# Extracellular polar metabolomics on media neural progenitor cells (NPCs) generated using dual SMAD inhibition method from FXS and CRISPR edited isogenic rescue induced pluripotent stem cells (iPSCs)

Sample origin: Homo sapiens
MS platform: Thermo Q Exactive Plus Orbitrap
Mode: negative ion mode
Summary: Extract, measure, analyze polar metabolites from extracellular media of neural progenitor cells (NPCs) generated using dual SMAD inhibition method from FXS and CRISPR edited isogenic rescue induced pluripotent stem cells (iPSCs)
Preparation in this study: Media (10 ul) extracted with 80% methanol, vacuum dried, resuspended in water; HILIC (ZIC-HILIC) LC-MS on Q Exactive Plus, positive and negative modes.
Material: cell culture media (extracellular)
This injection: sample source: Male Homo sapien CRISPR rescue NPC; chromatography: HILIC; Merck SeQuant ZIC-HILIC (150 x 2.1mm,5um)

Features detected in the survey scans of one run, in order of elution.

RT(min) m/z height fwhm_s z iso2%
7.09 372.865 5.8e4 36 1 -
7.11 155.946 6.7e5 70 - -
7.11 312.899 1.3e5 31 - -
7.11 222.098 1.0e5 9 - -
7.11 239.003 7.7e4 9 - -
7.11 143.070 7.2e4 13 - -
7.13 90.970 3.0e5 90 - -
7.13 386.973 1.6e5 10 1 7
7.13 137.986 1.4e5 44 - -
7.13 203.013 1.2e5 47 - -
7.13 148.990 8.0e4 10 - -
7.13 207.051 7.6e4 13 - -
7.13 78.973 7.2e4 17 - -
7.13 247.094 6.6e4 11 - -
7.13 168.049 6.5e4 10 - -
7.16 200.056 3.9e5 13 - -
7.16 194.939 3.0e5 21 - -
7.16 370.869 2.6e5 66 - -
7.16 89.036 1.0e5 39 - -
7.16 154.086 7.5e4 13 - -
7.16 308.996 6.7e4 6 - -
7.16 221.067 5.6e4 6 - -
7.16 338.004 8.2e4 7 - -
7.18 123.901 1.3e5 30 - -
7.20 164.038 5.2e5 10 - -
7.20 94.982 1.9e5 14 - -
7.20 167.020 1.0e5 13 - -
7.20 156.066 5.7e4 7 - -
7.23 150.066 7.1e5 9 - -
7.23 175.062 6.5e5 13 - -
7.23 124.050 6.5e5 9 - -
7.23 82.040 6.2e5 16 - -
7.23 110.035 5.8e5 7 - -
7.23 162.066 5.8e5 9 - -
7.23 95.024 5.0e5 7 - -
7.23 144.056 4.9e5 13 - -
7.23 172.062 4.9e5 13 - -
7.23 177.077 4.3e5 20 - -
7.23 187.062 4.2e5 43 - -
7.23 202.073 4.1e5 36 - -
7.23 125.034 4.0e5 17 - -
7.23 138.066 3.9e5 7 - -
7.23 86.023 3.9e5 23 - -
7.23 146.035 3.7e5 13 - -
7.23 173.082 3.5e5 23 - -
7.23 160.051 3.5e5 43 - -
7.23 108.055 3.4e5 6 - -
7.23 213.089 3.0e5 31 - -
7.23 152.046 2.9e5 9 - -
7.23 200.094 2.8e5 7 - -
7.23 97.039 2.8e5 7 - -
7.23 150.030 2.7e5 16 - -
7.23 161.082 2.7e5 9 - -
7.23 123.019 2.6e5 9 - -
7.23 94.003 2.5e5 6 - -
7.23 156.056 2.5e5 17 - -
7.23 134.071 2.5e5 7 - -
7.23 96.055 2.4e5 17 - -
7.23 228.089 2.4e5 9 - -
7.23 174.066 2.3e5 29 - -
7.23 183.067 2.3e5 41 - -
7.23 138.030 2.3e5 7 - -
7.23 135.055 2.3e5 80 - -
7.23 164.046 2.3e5 34 - -
7.23 166.061 2.3e5 9 - -
7.23 147.030 2.2e5 16 - -
7.23 120.019 2.2e5 21 - -
7.23 112.050 2.1e5 33 - -
7.23 135.066 2.1e5 7 - -
7.23 191.057 2.1e5 29 - -
7.23 119.060 2.1e5 7 - -
7.23 76.003 2.1e5 6 - -
7.23 165.077 2.0e5 11 - -
7.23 139.050 2.0e5 36 - -
7.23 114.018 2.0e5 41 - -
7.23 151.050 1.9e5 43 - -
7.23 176.057 1.9e5 39 - -
7.23 151.061 1.9e5 6 - -
7.23 96.008 1.8e5 19 - -
7.23 199.062 1.8e5 11 - -
7.23 178.061 1.8e5 13 - -
7.23 199.073 1.8e5 7 - -
7.23 205.073 1.8e5 6 - -
7.23 204.088 1.8e5 34 - -
7.23 188.093 1.8e5 6 - -
7.23 89.013 1.7e5 11 - -
7.23 104.024 1.7e5 6 - -
7.23 155.035 1.7e5 7 - -
7.23 158.071 1.7e5 10 - -
7.23 140.045 1.7e5 9 - -
7.23 169.051 1.6e5 33 - -
7.23 243.100 1.6e5 15 - -
7.23 230.104 1.6e5 8 - -
7.23 154.061 1.5e5 40 - -
7.23 176.046 1.4e5 17 - -
7.23 176.082 1.4e5 13 - -
7.23 182.046 1.4e5 7 - -
7.23 142.040 1.4e5 7 - -
7.23 94.040 1.4e5 6 - -
7.23 162.030 1.4e5 7 - -
7.23 98.035 1.3e5 6 - -
7.23 108.044 1.3e5 61 - -
7.23 185.046 1.2e5 16 - -
7.23 178.072 1.2e5 54 - -
7.23 100.003 1.2e5 7 - -
7.23 217.072 1.1e5 11 - -
7.23 172.070 1.1e5 11 - -
7.23 213.078 1.1e5 31 - -
7.23 172.051 1.0e5 11 - -
7.23 269.116 1.0e5 10 - -
7.23 257.116 1.0e5 6 - -
7.23 174.041 9.9e4 6 - -
7.23 170.046 9.7e4 9 - -
7.23 215.093 9.6e4 6 - -
7.23 165.066 9.2e4 19 - -
7.23 149.035 8.9e4 6 - -
7.23 158.054 8.4e4 10 - -
7.23 144.019 8.3e4 6 - -
7.23 126.019 8.2e4 14 - -
7.23 201.089 7.7e4 6 - -
7.23 189.041 7.6e4 6 - -
7.23 162.041 7.5e4 16 - -
7.23 155.045 7.0e4 6 - -
7.23 231.088 6.9e4 16 - -
7.23 172.969 6.8e4 14 - -
7.23 218.068 6.5e4 11 - -
7.23 253.121 6.5e4 7 - -
7.23 136.998 6.2e4 11 - -
7.23 106.043 6.2e4 7 - -
7.23 265.084 5.9e4 7 - -
7.23 238.073 5.7e4 9 - -
7.23 254.105 5.5e4 19 - -
7.23 442.867 5.6e4 10 1 56
7.25 191.093 1.6e5 19 - -
7.25 245.114 1.1e5 16 - -
7.25 346.879 9.2e4 10 1 48
7.25 137.071 7.0e4 24 - -
7.25 221.997 5.9e4 5 - -
7.28 74.992 1.3e5 43 - -
7.28 230.916 7.5e4 6 - -
7.28 255.822 4.3e5 5 - -
7.28 259.816 1.4e5 5 - -
7.28 297.823 1.1e5 5 - -
7.28 299.820 7.2e4 6 - -
7.28 221.842 7.1e4 6 - -
7.28 408.839 6.7e4 11 1 -
7.28 315.833 5.7e4 5 - -
7.28 335.797 5.7e4 4 - -
7.30 257.819 4.7e5 5 - -
7.30 330.862 3.1e5 10 1 104
7.30 410.837 8.4e4 10 1 -
7.30 143.070 8.2e4 10 - -
7.30 258.982 7.4e4 9 - -
7.30 260.980 6.4e4 11 - -
7.32 168.835 9.3e4 10 - -
7.32 256.879 6.6e4 7 - -
7.32 154.086 6.4e4 7 - -
7.35 199.804 6.8e5 11 - -
7.35 133.051 6.2e5 4 - -
7.35 169.833 2.2e5 26 - -
7.35 253.086 2.1e5 14 1 -
7.35 167.835 1.8e5 17 - -
7.35 164.835 1.6e5 7 - -
7.35 172.829 9.4e4 7 - -
7.35 253.884 8.3e4 9 - -
7.35 255.881 7.6e4 10 - -
7.37 136.890 2.6e5 24 - -
7.37 170.832 1.7e5 14 - -
7.37 203.056 1.7e5 27 - -
7.37 157.907 1.3e5 6 - -
7.37 166.050 1.1e5 71 - -
7.37 417.180 9.7e4 7 - -
7.37 172.020 9.2e4 7 - -
7.37 229.072 8.3e4 82 - -
7.37 215.056 8.3e4 36 - -
7.37 311.045 8.0e4 13 - -
7.37 193.815 7.4e4 7 - -
7.37 257.939 7.2e4 23 - -
7.37 94.950 6.0e4 7 - -
7.37 289.070 5.7e4 9 - -
7.38 293.176 3.9e5 13 1 -
7.38 239.003 1.6e5 6 - -
7.38 230.904 1.3e5 10 - -
7.38 232.901 6.0e4 9 - -
7.40 260.998 2.9e5 6 - -
7.40 170.023 2.8e5 9 - -
7.40 262.996 2.5e5 6 - -
7.40 138.874 2.5e5 14 - -
7.40 136.862 2.2e5 29 - -
7.40 328.169 1.9e5 10 1 55
7.40 130.956 1.8e5 11 - -
7.40 155.910 1.8e5 9 - -
7.40 174.040 8.8e4 7 - -
7.40 329.153 6.0e4 9 - -
7.40 271.057 7.4e4 11 - -
7.42 212.928 3.6e5 20 - -
7.42 335.902 2.3e5 11 - -
7.42 295.097 1.7e5 10 1 -
7.42 171.831 1.2e5 17 - -
7.42 135.894 1.1e5 10 - -
7.42 132.953 9.7e4 7 - -
7.42 138.019 8.9e4 43 - -
7.42 464.861 6.1e4 14 - -
7.42 336.899 5.8e5 12 1 14
7.44 163.839 4.7e5 19 - -
7.44 165.836 4.2e5 20 - -
7.44 378.152 4.1e5 7 1 3
7.44 311.912 3.0e5 11 - -
7.44 136.876 2.6e5 13 - -
7.44 142.040 1.2e5 6 - -
7.44 218.104 1.1e5 17 - -
7.44 251.106 9.8e4 19 - -
7.44 140.871 9.3e4 11 - -
7.44 134.071 9.2e4 6 - -
7.44 333.916 6.4e4 13 - -
7.44 228.064 6.4e4 10 - -
7.44 258.100 6.3e4 21 - -
7.45 290.906 1.6e5 12 - -
7.45 396.865 1.0e5 13 - -
7.45 288.916 7.3e4 11 - -
7.45 315.905 6.9e4 13 - -
7.47 133.051 6.0e5 7 - -
7.47 91.029 5.6e5 9 - -
7.47 166.834 4.2e5 16 - -
7.47 362.027 2.0e5 13 - -
7.47 148.863 2.0e5 16 - -
7.47 295.050 1.7e5 13 1 -
7.47 152.883 1.4e5 19 - -
7.47 187.072 1.3e5 14 - -
7.47 151.061 9.5e4 6 - -
7.47 137.046 9.4e4 6 - -
7.47 220.083 9.2e4 7 - -
7.47 126.055 9.1e4 50 - -
7.47 389.019 8.5e4 11 - -
7.47 266.804 8.1e4 15 - -
7.47 264.781 7.7e4 17 - -
7.47 153.030 7.3e4 9 - -
7.47 155.045 6.9e4 11 - -
7.47 154.050 5.8e4 7 - -
7.47 259.921 1.7e5 13 1 -
7.47 277.931 1.3e5 12 1 -
7.47 260.918 9.4e4 13 - -
7.47 334.912 5.7e4 10 - -
7.49 287.911 7.0e5 13 - -
7.49 234.921 4.4e5 13 - -
7.49 257.925 3.0e5 11 - -
7.49 329.923 2.7e5 11 - -
7.49 289.909 2.3e5 14 - -
7.49 275.935 2.1e5 13 - -
7.49 168.831 1.9e5 16 - -
7.49 441.000 1.4e5 9 - -
7.49 188.067 1.4e5 9 - -
7.49 150.886 1.2e5 20 - -
7.49 371.009 1.2e5 10 - -
7.49 150.041 1.2e5 31 - -
7.49 197.957 9.3e4 7 - -
7.49 326.092 7.9e4 10 - -
7.49 193.090 7.9e4 10 - -
7.49 278.929 7.5e4 13 - -
7.49 254.939 6.0e4 6 - -
7.49 361.975 5.6e4 11 - -
7.49 276.932 6.4e5 13 - -
7.49 332.916 4.9e5 11 - -
7.49 301.099 7.2e4 10 - -
7.51 364.889 6.5e5 10 1 40
7.51 310.902 6.2e5 10 - -
7.51 144.869 5.3e5 14 - -
7.51 292.892 4.8e5 10 - -
7.51 377.086 4.8e5 12 1 33
7.51 198.954 3.8e5 11 - -
7.51 78.958 3.1e5 11 - -
7.51 408.899 1.9e5 10 1 -
7.51 267.035 1.9e5 11 - -
7.51 510.876 1.4e5 9 1 15
7.51 196.975 1.4e5 14 - -
7.51 311.902 1.3e5 10 - -
7.51 306.077 8.2e4 13 - -
7.51 137.939 8.1e4 14 - -
7.51 224.040 6.4e4 7 - -
7.52 233.924 7.1e5 12 1 9
7.52 346.891 3.1e5 10 1 40
7.52 371.136 1.6e5 13 1 -
7.52 346.879 1.4e5 10 1 44
7.52 379.136 1.1e5 9 1 -
7.52 249.024 9.2e4 11 - -
7.52 388.892 6.3e4 9 1 -
7.54 133.049 6.8e5 19 - -
7.54 246.057 5.9e5 16 1 40
7.54 129.892 5.7e5 13 - -
7.54 146.866 5.3e5 14 - -
7.54 145.061 4.2e5 14 - -
7.54 304.063 3.3e5 19 1 -
7.54 268.901 3.2e5 23 - -
7.54 407.902 3.1e5 10 - -
7.54 370.869 2.9e5 8 1 16
7.54 207.068 2.6e5 11 - -
7.54 287.042 2.1e5 11 - -
7.54 196.064 2.0e5 13 - -
7.54 174.946 1.8e5 10 - -
7.54 156.042 1.4e5 13 - -
7.54 303.070 1.3e5 14 - -
7.54 270.899 1.2e5 26 - -
7.54 268.801 1.2e5 13 - -
7.54 293.891 1.0e5 10 - -
7.54 312.899 9.7e4 10 - -
7.54 187.097 9.7e4 16 - -
7.54 442.867 9.6e4 9 1 59
7.54 294.888 8.0e4 10 - -
7.54 190.892 7.5e4 9 - -
7.54 430.836 7.7e4 7 - -
7.56 126.935 7.1e5 34 - -
7.56 128.932 5.2e5 41 - -
7.56 71.012 3.4e5 111 - -
7.56 82.945 2.9e5 36 - -
7.56 197.022 2.6e5 17 - -
7.56 191.019 2.5e5 17 - -
7.56 105.018 2.4e5 50 - -
7.56 279.039 1.5e5 11 - -
7.56 484.880 1.2e5 10 - -
7.56 295.026 1.0e5 14 - -
7.56 121.032 1.0e5 13 - -
7.56 252.942 9.7e4 11 - -
7.56 132.041 9.1e4 11 - -
7.56 320.093 8.9e4 13 - -
7.56 270.798 7.2e4 17 - -
7.56 170.045 6.7e4 7 - -
7.56 102.018 6.5e4 11 - -
7.56 297.047 5.4e4 20 - -
7.59 160.060 5.7e5 10 - -
7.59 129.031 4.6e5 64 - -
7.59 91.029 3.4e5 4 - -
7.59 318.096 2.8e5 11 - -
7.59 250.093 2.1e5 9 - -
7.59 146.045 1.5e5 19 - -
7.59 171.077 1.1e5 24 - -
7.59 262.784 1.0e5 13 - -
7.59 130.035 1.0e5 16 - -
7.59 162.030 9.0e4 9 - -
7.59 223.028 9.0e4 13 - -
7.59 161.841 6.4e4 7 - -
7.59 136.039 6.3e4 6 - -
7.59 319.007 6.2e5 9 1 45
7.59 236.077 1.1e5 10 - -
7.59 236.114 6.3e4 11 - -
7.59 473.095 5.6e4 6 - -
7.61 84.942 2.1e5 29 - -
7.61 318.010 1.6e5 7 - -
7.61 170.023 1.5e5 4 - -
7.61 103.002 9.7e4 14 - -
7.61 180.033 8.0e4 9 - -
7.61 135.894 7.3e4 9 - -
7.61 345.079 7.1e4 13 - -
7.63 368.124 1.8e5 7 - -
7.63 94.976 1.6e5 9 - -
7.63 167.836 1.6e5 7 - -
7.63 151.039 1.5e5 26 - -
7.63 172.035 1.2e5 7 - -
7.63 215.067 1.1e5 6 - -
7.63 152.034 7.8e4 10 - -
7.63 338.063 5.6e4 9 - -
7.64 369.121 6.8e5 9 1 3
7.66 201.801 1.7e5 9 - -
7.66 119.060 1.5e5 4 - -
7.66 103.998 1.3e5 26 - -
7.66 243.062 1.2e5 50 - -
7.68 91.029 6.3e5 7 - -
7.68 120.056 5.5e5 6 - -
7.68 133.051 5.3e5 9 - -
7.68 219.033 3.7e5 23 - -
7.68 215.024 3.6e5 13 - -
7.68 160.051 2.9e5 6 - -
7.68 198.078 2.8e5 10 - -
7.68 95.012 2.8e5 6 - -
7.68 214.073 2.5e5 6 - -
7.68 210.078 2.3e5 6 - -
7.68 183.067 2.0e5 4 - -
7.68 214.999 1.5e5 7 - -
7.68 211.073 1.3e5 9 - -
7.68 135.055 1.3e5 9 - -
7.68 212.094 1.0e5 7 - -
7.68 220.083 1.0e5 3 - -
7.68 108.055 9.9e4 6 - -
7.68 215.061 9.7e4 6 - -
7.68 203.093 9.7e4 10 - -
7.68 172.829 7.9e4 7 - -
7.68 138.055 7.6e4 7 - -
7.68 92.974 7.2e4 13 - -
7.68 193.815 6.6e4 7 - -
7.68 231.088 6.4e4 4 - -
7.68 239.069 6.3e4 4 - -
7.68 231.099 6.3e4 4 - -
7.68 149.035 5.8e4 6 - -
7.68 295.014 5.5e4 11 - -
7.70 257.819 6.4e5 5 - -
7.70 259.816 2.0e5 5 - -
7.70 221.842 8.9e4 6 - -
7.70 146.024 7.6e4 9 - -
7.70 256.989 6.8e4 11 - -
7.70 179.034 6.7e4 7 - -
7.70 117.055 6.5e4 7 - -
